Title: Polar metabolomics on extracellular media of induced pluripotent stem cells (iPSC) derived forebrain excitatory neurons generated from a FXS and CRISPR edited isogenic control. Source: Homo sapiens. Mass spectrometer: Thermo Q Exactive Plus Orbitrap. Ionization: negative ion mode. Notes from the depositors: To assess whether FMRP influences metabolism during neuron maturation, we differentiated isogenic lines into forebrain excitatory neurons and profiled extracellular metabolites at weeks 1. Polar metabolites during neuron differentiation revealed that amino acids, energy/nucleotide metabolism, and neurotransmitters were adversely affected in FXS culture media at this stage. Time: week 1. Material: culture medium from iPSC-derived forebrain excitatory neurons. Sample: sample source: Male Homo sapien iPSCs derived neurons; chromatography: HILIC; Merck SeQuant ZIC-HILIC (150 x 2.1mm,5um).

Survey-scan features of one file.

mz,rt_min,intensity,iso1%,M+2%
203.076,1.56,4.2e4,-,-
162.041,1.56,3.8e4,-,-
207.052,1.56,3.5e4,-,-
99.925,1.59,4.2e4,-,-
188.939,1.59,3.7e4,-,-
167.107,1.59,3.4e4,-,-
220.101,1.61,4.0e4,-,-
171.102,1.64,5.0e4,-,-
268.925,1.64,4.0e4,-,-
157.086,1.64,3.2e4,-,-
166.017,1.66,6.2e4,-,-
126.066,1.66,3.8e4,-,-
110.071,1.66,3.7e4,-,-
139.006,1.68,4.1e4,-,-
153.066,1.71,4.6e4,-,-
143.070,1.71,4.5e4,-,-
101.023,1.73,5.9e4,-,-
119.975,1.73,4.4e4,-,-
122.966,1.76,5.9e4,-,-
126.055,1.76,5.8e4,-,-
135.044,1.76,5.1e4,-,-
130.929,1.76,4.9e4,-,-
152.038,1.76,4.4e4,-,-
124.039,1.78,5.6e4,-,-
94.037,1.78,4.7e4,-,-
107.060,1.78,4.1e4,-,-
151.039,1.78,3.8e4,-,-
103.998,1.78,3.8e4,-,-
215.076,1.78,3.2e4,-,-
165.018,1.81,3.2e4,-,-
106.036,1.85,1.1e5,-,-
176.065,1.85,8.0e4,-,-
168.041,1.85,6.7e4,-,-
152.082,1.85,6.3e4,-,-
192.088,1.85,5.4e4,-,-
208.062,1.85,4.9e4,-,-
411.105,1.85,4.0e4,-,-
198.042,1.85,3.8e4,-,-
117.020,1.88,2.6e5,-,-
106.043,1.88,1.0e5,-,-
